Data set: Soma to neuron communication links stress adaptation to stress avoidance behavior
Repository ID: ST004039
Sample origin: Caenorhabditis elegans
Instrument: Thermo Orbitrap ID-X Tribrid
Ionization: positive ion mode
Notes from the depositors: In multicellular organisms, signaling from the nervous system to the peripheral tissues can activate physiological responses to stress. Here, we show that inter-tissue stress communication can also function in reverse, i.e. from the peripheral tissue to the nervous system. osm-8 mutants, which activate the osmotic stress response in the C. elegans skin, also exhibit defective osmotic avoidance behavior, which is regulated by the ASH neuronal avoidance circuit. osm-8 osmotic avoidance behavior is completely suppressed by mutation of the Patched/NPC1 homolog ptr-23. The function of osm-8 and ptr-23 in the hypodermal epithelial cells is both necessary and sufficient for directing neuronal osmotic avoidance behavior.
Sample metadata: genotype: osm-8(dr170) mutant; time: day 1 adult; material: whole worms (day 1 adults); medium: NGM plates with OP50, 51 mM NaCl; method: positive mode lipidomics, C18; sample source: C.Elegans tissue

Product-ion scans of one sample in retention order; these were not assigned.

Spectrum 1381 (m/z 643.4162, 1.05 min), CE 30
{"mz": [73.0288, 84.0805, 169.0059, 173.9359, 184.0734, 216.1235, 228.1965, 252.9344, 267.2752, 285.1797, 298.2004, 329.1349, 499.2998, 501.4549, 643.4211],
 "rel": [16, 20, 16, 15, 43, 54, 27, 13, 15, 15, 49, 13, 27, 14, 100]}

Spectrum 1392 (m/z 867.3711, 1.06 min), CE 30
{"mz": [184.0731, 193.8445, 371.7613, 437.1927, 453.1677, 454.1728],
 "rel": [15, 3, 4, 16, 100, 7]}

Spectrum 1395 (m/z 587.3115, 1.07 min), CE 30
{"mz": [173.1074, 444.0810, 451.6835],
 "rel": [100, 9, 9]}

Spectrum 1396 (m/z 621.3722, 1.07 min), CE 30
{"mz": [184.0732, 184.1695, 267.0041, 288.7250, 298.2026, 324.8860, 342.8002, 467.3454, 621.3765],
 "rel": [20, 100, 10, 10, 20, 9, 13, 25, 32]}

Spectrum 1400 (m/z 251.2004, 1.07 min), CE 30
{"mz": [109.1010, 123.0797, 127.0509, 135.1171, 151.1118, 251.2037],
 "rel": [61, 56, 52, 60, 100, 84]}

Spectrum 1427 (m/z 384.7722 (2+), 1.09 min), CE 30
{"mz": [86.9060, 88.1122, 96.5264, 102.0911, 107.5317, 113.9985, 123.1169, 184.1714, 231.0680, 234.1787, 249.4659, 254.3159, 284.6827, 285.1834, 334.7275, 335.2299, 384.7733, 585.3759],
 "rel": [9, 32, 8, 41, 8, 9, 20, 8, 9, 14, 10, 9, 24, 13, 54, 29, 100, 21]}

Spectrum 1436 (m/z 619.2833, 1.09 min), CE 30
{"mz": [80.9971, 184.0735, 205.0791, 265.0343, 412.8664, 508.8091],
 "rel": [21, 49, 100, 20, 20, 20]}

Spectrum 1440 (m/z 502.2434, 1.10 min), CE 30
{"mz": [87.0916, 88.1120],
 "rel": [1, 100]}

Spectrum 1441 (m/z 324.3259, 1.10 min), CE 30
{"mz": [80.2172, 324.3270],
 "rel": [8, 100]}

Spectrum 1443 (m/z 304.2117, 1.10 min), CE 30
{"mz": [58.1963, 59.2799, 71.7898, 80.7553, 213.0206, 271.2209],
 "rel": [100, 94, 84, 90, 96, 88]}

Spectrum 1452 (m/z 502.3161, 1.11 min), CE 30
{"mz": [87.0915, 88.1119, 89.1151, 225.1133],
 "rel": [1, 100, 1, 1]}

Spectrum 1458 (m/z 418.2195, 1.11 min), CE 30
{"mz": [119.0853, 120.0887, 121.0920, 122.0962, 124.0277, 135.0808, 136.0846],
 "rel": [100, 85, 22, 3, 1, 2, 2]}

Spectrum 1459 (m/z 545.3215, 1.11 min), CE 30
{"mz": [119.0854, 131.1176, 132.1381, 279.9078],
 "rel": [3, 100, 2, 2]}

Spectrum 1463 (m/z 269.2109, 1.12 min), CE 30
{"mz": [51.9918, 62.0290, 83.0854, 109.1013, 111.0802, 123.1169, 125.0954, 127.1114, 137.1325, 155.1075, 165.0916, 184.1349, 251.1977],
 "rel": [47, 52, 82, 69, 68, 81, 59, 82, 67, 79, 62, 51, 100]}

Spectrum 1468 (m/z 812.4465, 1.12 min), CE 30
{"mz": [85.9375, 113.0778, 126.8526, 184.0739, 184.1711, 398.2412, 398.3101, 399.2468, 437.1964, 541.5760, 639.7906],
 "rel": [2, 2, 2, 8, 3, 100, 3, 5, 3, 2, 2]}

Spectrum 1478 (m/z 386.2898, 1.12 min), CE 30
{"mz": [65.1108, 88.1119, 99.4494, 109.4552, 110.1162, 136.3387, 175.4451, 180.7017, 248.3468, 331.1302],
 "rel": [37, 51, 25, 29, 27, 27, 28, 30, 29, 100]}

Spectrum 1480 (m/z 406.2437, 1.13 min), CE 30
{"mz": [56.9045, 68.7728, 84.2909, 86.6406, 90.4883, 229.2758, 241.7819],
 "rel": [78, 100, 91, 95, 94, 91, 86]}

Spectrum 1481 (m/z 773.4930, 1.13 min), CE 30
{"mz": [184.0727, 265.3073, 398.2410, 437.1949],
 "rel": [30, 5, 100, 15]}

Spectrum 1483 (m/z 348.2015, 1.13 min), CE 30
{"mz": [62.9761, 86.1198, 106.9105, 278.8020],
 "rel": [99, 97, 93, 100]}

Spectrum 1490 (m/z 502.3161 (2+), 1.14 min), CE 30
{"mz": [113.0598, 119.0854, 123.1170, 140.1437, 155.8660, 156.8722, 184.1702, 189.9812, 202.1079, 202.8056, 219.1129, 284.1862, 284.6848, 291.2569, 302.0945, 309.5979, 312.7126, 327.9076, 334.7283, 335.2312, 341.2413, 353.7541, 354.2556, 454.3007, 454.8061, 504.3484, 504.8499, 557.8337, 585.3738, 824.5406, 868.5538],
 "rel": [15, 10, 11, 13, 5, 4, 6, 4, 6, 4, 4, 4, 8, 4, 5, 4, 10, 5, 14, 6, 8, 11, 7, 21, 5, 100, 55, 5, 14, 6, 6]}

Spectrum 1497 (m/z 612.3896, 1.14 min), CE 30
{"mz": [184.0753, 198.1854, 331.2878, 612.3907],
 "rel": [13, 100, 13, 36]}

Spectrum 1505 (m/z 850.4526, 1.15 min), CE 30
{"mz": [119.0852, 184.0732, 437.1933],
 "rel": [2, 1, 100]}

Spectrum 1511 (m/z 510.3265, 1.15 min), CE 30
{"mz": [61.4472, 80.1306, 184.0735, 216.2569, 219.3258, 278.5360, 302.2826],
 "rel": [91, 84, 99, 89, 100, 83, 90]}

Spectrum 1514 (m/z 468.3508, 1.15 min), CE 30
{"mz": [63.0457, 119.8710, 123.0814, 133.0859],
 "rel": [84, 91, 90, 100]}

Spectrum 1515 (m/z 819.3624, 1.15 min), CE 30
{"mz": [113.0595, 114.0633, 173.0964, 184.0728, 185.0558, 272.3231, 337.0893, 437.1934, 450.4389, 760.8698],
 "rel": [100, 12, 17, 26, 5, 5, 5, 6, 6, 5]}

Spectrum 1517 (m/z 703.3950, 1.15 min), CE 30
{"mz": [95.4178, 184.0728, 289.1906],
 "rel": [14, 83, 100]}

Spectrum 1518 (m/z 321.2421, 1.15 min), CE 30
{"mz": [99.0437, 135.0803, 303.2309, 321.2453],
 "rel": [69, 100, 78, 84]}

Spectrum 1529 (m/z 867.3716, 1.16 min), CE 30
{"mz": [103.0243, 175.9772, 184.0739, 437.1928, 453.1679, 454.1747],
 "rel": [2, 3, 14, 24, 100, 5]}

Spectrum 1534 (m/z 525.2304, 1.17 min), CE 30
{"mz": [60.9343, 95.9558, 111.0916, 326.2214, 525.2292],
 "rel": [29, 24, 42, 21, 100]}

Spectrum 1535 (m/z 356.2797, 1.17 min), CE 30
{"mz": [60.0808, 78.8814, 83.0277, 85.0283, 88.1122, 97.0647, 121.1010, 157.0495, 177.1649, 195.1738, 216.1236, 356.2813],
 "rel": [10, 6, 5, 74, 11, 6, 6, 15, 5, 11, 8, 100]}

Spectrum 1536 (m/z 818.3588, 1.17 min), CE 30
{"mz": [113.0595, 119.0854, 133.0649, 173.0957, 184.0736, 191.1060],
 "rel": [100, 4, 4, 16, 14, 3]}

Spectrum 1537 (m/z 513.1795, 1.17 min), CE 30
{"mz": [98.9760, 100.1121, 102.0912, 105.8485, 119.0855, 124.9912, 184.0063, 185.0123, 259.0660, 379.1055, 380.4600, 414.0495, 453.1580, 454.1681, 471.1697, 513.1807],
 "rel": [24, 59, 39, 19, 22, 29, 17, 49, 18, 28, 21, 21, 56, 21, 52, 100]}

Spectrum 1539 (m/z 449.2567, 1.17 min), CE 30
{"mz": [57.9399, 88.1126, 113.0594, 114.0630, 114.8773, 210.0356, 366.0167, 444.2876],
 "rel": [5, 5, 100, 36, 4, 4, 4, 5]}

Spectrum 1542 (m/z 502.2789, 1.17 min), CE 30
{"mz": [87.0917, 88.1120, 89.1151],
 "rel": [1, 100, 1]}

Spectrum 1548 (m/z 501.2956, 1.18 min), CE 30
{"mz": [87.0915, 88.1119, 119.0853, 225.1111],
 "rel": [17, 100, 1, 1]}

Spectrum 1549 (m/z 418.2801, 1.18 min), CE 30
{"mz": [97.9815, 119.0854, 120.0887, 121.0920, 122.0954, 135.0811, 136.0838, 156.8724, 195.9505, 418.2770],
 "rel": [1, 100, 93, 27, 4, 2, 2, 1, 1, 2]}

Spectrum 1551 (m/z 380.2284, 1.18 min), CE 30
{"mz": [104.9293, 114.9951, 173.8217, 226.8506],
 "rel": [87, 100, 94, 85]}

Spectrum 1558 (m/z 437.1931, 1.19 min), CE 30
{"mz": [303.1213, 437.1931],
 "rel": [1, 100]}

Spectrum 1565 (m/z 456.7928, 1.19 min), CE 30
{"mz": [119.0856, 123.1168, 131.1289, 202.1107, 246.1351, 334.7298, 456.7950],
 "rel": [84, 65, 45, 58, 96, 94, 100]}

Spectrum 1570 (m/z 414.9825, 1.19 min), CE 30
{"mz": [119.0855, 133.0647, 135.0804],
 "rel": [100, 1, 2]}
